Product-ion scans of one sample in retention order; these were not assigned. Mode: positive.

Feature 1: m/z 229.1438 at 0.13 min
187.139, 999 / 127.080, 914 / 187.147, 666 / 169.138, 633 / 128.065, 551 / 86.059, 452 / 129.052, 369 / 127.958, 184

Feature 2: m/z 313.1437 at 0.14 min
149.023, 999 / 91.055, 728 / 313.148, 642 / 205.084, 368 / 239.063, 144 / 295.223, 70 / 296.229, 61 / 296.183, 58 / 212.062, 44 / 170.042, 40 / 271.157, 32 / 88.115, 31 / 170.115, 29 / 110.057, 27 / 170.081, 27 / 102.095, 26 / 212.105, 25 / 295.183, 23 / 65.042, 22 / 257.249, 22 / 254.163, 22 / 222.128, 20

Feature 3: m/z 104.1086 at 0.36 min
104.105, 999 / 60.082, 429 / 58.066, 301 / 59.073, 29 / 87.043, 16 / 59.897, 10

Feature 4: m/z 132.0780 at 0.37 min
132.077, 999 / 90.056, 410 / 86.097, 263 / 87.056, 31 / 69.072, 23 / 114.066, 18 / 115.050, 12 / 87.081, 12

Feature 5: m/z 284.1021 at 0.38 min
112.895, 999 / 152.057, 742 / 201.933, 448 / 114.894, 234 / 208.010, 198 / 284.103, 191 / 245.952, 150 / 185.939, 145 / 202.972, 119 / 210.005, 115 / 109.918, 97 / 135.027, 94 / 207.989, 80 / 226.026, 78 / 247.954, 66 / 110.035, 54 / 136.940, 47 / 186.830, 46 / 209.991, 44 / 120.973, 37 / 202.069, 37 / 151.949, 36 / 184.083, 31 / 165.976, 29 / 249.019, 28 / 223.969, 27 / 185.960, 25 / 185.099, 25 / 165.983, 23

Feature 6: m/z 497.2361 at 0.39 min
497.234, 999 / 316.920, 950 / 136.940, 876 / 218.942, 645 / 234.917, 461 / 398.923, 352 / 300.946, 292 / 332.892, 219 / 414.898, 82

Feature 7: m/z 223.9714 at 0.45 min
223.971, 999 / 207.159, 465 / 73.066, 203 / 131.106, 166 / 59.050, 42 / 117.091, 39 / 205.960, 37 / 207.099, 33 / 151.094, 24 / 110.100, 23 / 206.944, 21 / 89.061, 14 / 189.147, 14 / 175.140, 14 / 150.027, 13 / 72.082, 12 / 94.934, 12 / 207.190, 12 / 136.113, 10 / 135.104, 10

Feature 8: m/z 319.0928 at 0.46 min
138.938, 999 / 136.939, 795 / 220.940, 580 / 236.916, 297 / 218.943, 248 / 234.918, 180 / 220.902, 132 / 122.924, 80 / 274.912, 73 / 94.931, 52 / 176.872, 23

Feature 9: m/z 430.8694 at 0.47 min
234.916, 999 / 332.892, 964 / 136.940, 670 / 430.873, 302 / 274.097, 62 / 333.156, 36 / 333.068, 25 / 181.066, 24 / 371.105, 22 / 133.065, 21

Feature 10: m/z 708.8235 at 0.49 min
425.137, 999 / 453.162, 850 / 453.187, 493 / 610.873, 262 / 610.842, 237 / 136.939, 181 / 316.921, 162 / 611.015, 150 / 234.923, 124 / 332.892, 120 / 512.877, 114 / 649.137, 103 / 646.916, 103 / 512.845, 92 / 513.004, 92 / 468.956, 88 / 482.769, 67 / 454.155, 65 / 323.131, 64 / 414.899, 62 / 340.880, 56 / 332.914, 55 / 664.808, 52 / 608.883, 50 / 512.867, 46 / 453.236, 43 / 425.163, 42 / 218.949, 30

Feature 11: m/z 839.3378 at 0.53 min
453.167, 999 / 425.136, 409 / 839.341, 168

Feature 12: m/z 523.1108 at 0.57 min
425.136, 999 / 523.118, 124 / 441.130, 37 / 463.109, 34

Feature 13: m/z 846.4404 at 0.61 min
415.211, 999 / 432.238, 507 / 846.443, 253 / 119.086, 106 / 281.138, 69 / 135.080, 33 / 397.201, 21

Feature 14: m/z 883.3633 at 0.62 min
453.167, 999 / 883.364, 261 / 469.160, 190 / 437.192, 20

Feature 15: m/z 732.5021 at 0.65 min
318.300, 999 / 732.507, 115 / 454.170, 113 / 453.164, 85

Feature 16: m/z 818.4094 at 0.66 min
415.211, 999 / 432.237, 535 / 818.419, 382 / 387.184, 227 / 404.210, 127 / 119.084, 99 / 281.138, 49 / 135.081, 25 / 267.121, 21

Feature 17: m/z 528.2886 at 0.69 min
415.212, 999 / 119.086, 299 / 327.202, 282 / 454.166, 231 / 468.135, 191 / 511.374, 152 / 493.367, 129 / 135.080, 95 / 281.141, 90 / 133.087, 78 / 114.094, 61 / 260.016, 51 / 334.060, 40 / 112.895, 37 / 113.075, 32 / 239.147, 31 / 295.116, 29 / 511.409, 27 / 177.112, 26 / 89.058, 26 / 283.169, 25 / 171.141, 24 / 206.014, 24 / 195.121, 23 / 394.224, 23 / 114.069, 21 / 111.047, 20

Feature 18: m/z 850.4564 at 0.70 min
850.454, 999 / 417.217, 729 / 416.213, 523 / 418.223, 506 / 437.194, 485 / 434.243, 435 / 433.239, 310 / 435.245, 309 / 436.245, 291 / 415.212, 257 / 453.169, 161 / 419.220, 140 / 432.237, 118 / 577.522, 100 / 119.086, 98 / 438.197, 68 / 120.089, 59 / 454.165, 45 / 436.154, 45 / 419.242, 42 / 551.493, 41 / 435.155, 38 / 135.078, 34 / 436.203, 32 / 551.511, 29 / 790.354, 28 / 283.141, 26 / 790.095, 25 / 281.139, 24 / 282.141, 21 / 550.482, 21 / 435.288, 20 / 121.091, 20 / 136.082, 19 / 436.120, 18 / 284.143, 18

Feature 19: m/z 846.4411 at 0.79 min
415.211, 999 / 432.238, 322 / 846.443, 185 / 119.085, 84 / 281.137, 62 / 135.080, 22

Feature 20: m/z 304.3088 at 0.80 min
212.237, 999 / 91.055, 648 / 58.067, 143

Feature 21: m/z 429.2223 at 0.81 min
369.182, 999 / 313.119, 633 / 119.084, 403 / 133.099, 238 / 133.065, 89 / 411.182, 71 / 257.062, 68 / 135.080, 67 / 59.062, 62 / 331.137, 61 / 411.280, 61 / 411.298, 53 / 373.139, 51 / 83.049, 45 / 309.172, 38 / 341.257, 32 / 324.992, 31 / 311.218, 31 / 277.105, 29 / 265.192, 28 / 181.123, 26 / 105.065, 22 / 151.078, 21 / 147.078, 21

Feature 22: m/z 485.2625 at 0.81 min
71.062, 999 / 88.112, 133 / 468.144, 51 / 425.172, 49 / 89.114, 45 / 468.344, 37 / 59.062, 36 / 117.101, 31 / 483.733, 30

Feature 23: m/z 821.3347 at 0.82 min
453.167, 999 / 821.345, 205 / 407.139, 115 / 437.194, 104 / 407.178, 80

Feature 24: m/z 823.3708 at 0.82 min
437.193, 999 / 823.375, 684 / 455.168, 262 / 409.170, 244 / 453.168, 210 / 454.170, 127 / 409.249, 30 / 438.187, 24

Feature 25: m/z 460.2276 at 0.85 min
415.211, 999 / 119.086, 488 / 443.207, 226 / 135.080, 160 / 281.136, 107 / 443.252, 49 / 107.087, 33 / 133.064, 30 / 397.199, 28 / 363.307, 23

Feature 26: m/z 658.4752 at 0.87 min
658.470, 999 / 290.268, 239 / 230.246, 203 / 244.263, 127 / 641.438, 73 / 101.061, 41 / 415.206, 29 / 578.367, 26 / 656.351, 24 / 641.468, 20 / 438.184, 15 / 217.136, 15 / 288.246, 14 / 275.195, 14 / 415.227, 13 / 217.147, 13 / 380.125, 13 / 622.192, 12 / 274.282, 11 / 641.410, 10 / 641.490, 10 / 290.183, 10 / 244.233, 9 / 453.170, 9 / 437.201, 9 / 304.301, 8 / 531.076, 8 / 281.139, 7 / 423.198, 7 / 381.118, 6 / 242.242, 6 / 641.341, 6 / 583.412, 6 / 437.180, 5

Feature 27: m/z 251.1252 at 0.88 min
133.065, 999 / 149.024, 460 / 251.128, 321 / 105.070, 126 / 177.053, 94 / 121.029, 53 / 233.153, 36 / 79.056, 32 / 205.093, 28 / 164.082, 25 / 236.121, 24 / 209.184, 23

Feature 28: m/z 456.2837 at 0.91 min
88.113, 999 / 59.064, 429 / 439.338, 86 / 119.086, 75 / 397.200, 72 / 60.066, 52 / 447.822, 45 / 421.330, 31

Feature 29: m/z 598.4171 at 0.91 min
230.249, 999 / 598.426, 682 / 518.387, 47 / 536.179, 40 / 184.079, 38 / 538.224, 38 / 581.431, 32 / 538.100, 27 / 405.019, 25 / 536.149, 24 / 319.123, 24 / 404.998, 21

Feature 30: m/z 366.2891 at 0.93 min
366.291, 999 / 88.113, 401 / 330.315, 237 / 238.251, 95 / 91.055, 33 / 348.290, 32 / 274.233, 22 / 331.267, 22 / 349.278, 20 / 223.110, 14 / 349.261, 10 / 279.097, 9 / 88.081, 8

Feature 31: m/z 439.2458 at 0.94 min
439.242, 999 / 119.086, 825 / 261.111, 400 / 305.130, 196 / 379.287, 182 / 357.153, 141 / 338.200, 103 / 305.181, 87 / 421.346, 77 / 133.064, 72 / 337.200, 69 / 117.067, 67 / 379.145, 49 / 379.043, 49 / 379.120, 49 / 59.062, 48 / 91.058, 48 / 319.000, 45 / 71.059, 42 / 111.041, 39

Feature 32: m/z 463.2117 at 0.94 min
463.211, 999 / 59.063, 138 / 422.192, 60 / 445.284, 43 / 422.169, 42 / 383.303, 22 / 445.309, 21 / 381.110, 21 / 365.134, 20 / 399.282, 14 / 403.211, 12 / 399.301, 12 / 381.098, 11 / 454.840, 10 / 427.288, 9 / 403.103, 9 / 380.970, 9 / 371.332, 9 / 454.825, 6 / 445.328, 6 / 418.227, 6 / 177.118, 6 / 269.139, 5

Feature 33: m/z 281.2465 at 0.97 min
151.027, 999 / 150.026, 710 / 149.023, 519 / 133.064, 364 / 207.090, 231 / 281.247, 200 / 123.036, 70 / 135.083, 57 / 206.091, 53 / 121.032, 46 / 105.071, 39 / 245.226, 39 / 122.033, 39 / 205.083, 37 / 67.055, 31 / 263.185, 27 / 107.086, 25 / 180.083, 25 / 99.080, 25 / 98.977, 23 / 57.073, 22 / 263.246, 22 / 95.084, 21 / 161.002, 21

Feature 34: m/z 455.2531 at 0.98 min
455.250, 999 / 59.063, 144 / 133.070, 10 / 263.113, 9 / 402.312, 6 / 395.173, 5

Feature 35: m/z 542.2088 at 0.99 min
525.181, 999 / 469.116, 619 / 542.203, 293 / 525.401, 257 / 413.055, 153 / 245.208, 73 / 184.072, 60 / 157.158, 50 / 391.298, 49 / 230.246, 48 / 201.184, 43 / 337.020, 34 / 239.045, 30 / 327.206, 29 / 524.299, 27 / 89.061, 25 / 133.086, 22 / 391.318, 21 / 117.094, 21 / 525.293, 20

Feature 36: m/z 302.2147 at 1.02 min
302.212, 999 / 285.187, 168 / 198.221, 93 / 256.208, 80 / 285.246, 41 / 267.187, 40 / 249.224, 40 / 200.972, 35 / 241.225, 22 / 95.089, 21 / 231.221, 20 / 285.233, 20 / 109.100, 20 / 59.065, 19 / 69.073, 19 / 284.299, 18 / 81.073, 18 / 161.128, 17 / 76.023, 16 / 197.153, 15 / 213.163, 14 / 123.111, 14 / 239.178, 14 / 71.090, 14 / 67.056, 13 / 85.103, 12 / 97.103, 12 / 86.989, 12 / 87.025, 12 / 239.206, 11 / 225.018, 11 / 137.133, 10 / 179.138, 10 / 167.080, 9 / 163.080, 9 / 285.149, 9

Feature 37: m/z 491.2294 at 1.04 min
491.233, 999 / 59.063, 156 / 432.243, 42 / 474.364, 33 / 456.241, 32 / 432.210, 31 / 251.139, 24 / 447.186, 21 / 153.147, 19 / 340.188, 19 / 105.105, 15 / 123.075, 11

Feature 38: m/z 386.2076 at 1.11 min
313.119, 999 / 386.210, 629 / 369.184, 375 / 215.142, 322 / 159.079, 128 / 219.137, 113 / 187.113, 70 / 351.251, 54 / 173.129, 53 / 137.058, 45 / 257.055, 41 / 319.227, 38 / 119.086, 37 / 201.125, 33 / 57.073, 26 / 88.112, 25 / 157.102, 22 / 369.306, 21 / 131.086, 21

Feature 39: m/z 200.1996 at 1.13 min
98.976, 999 / 200.199, 744 / 140.002, 187 / 159.033, 135 / 158.995, 131 / 54.989, 42 / 88.079, 20

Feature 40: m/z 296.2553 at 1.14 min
149.023, 999 / 279.159, 257 / 205.085, 151 / 296.256, 80 / 57.072, 34 / 121.028, 30

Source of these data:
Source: Homo sapiens
Dose: 200 uM
Method: positive mode QTOF
Material: cells
Genotype: LOC antisense knockdown
Treatment: BSA-oleic acid
Medium: delipidated serum DMEM
Time: 24 hours
Strain: HuH-7_Lok
Study: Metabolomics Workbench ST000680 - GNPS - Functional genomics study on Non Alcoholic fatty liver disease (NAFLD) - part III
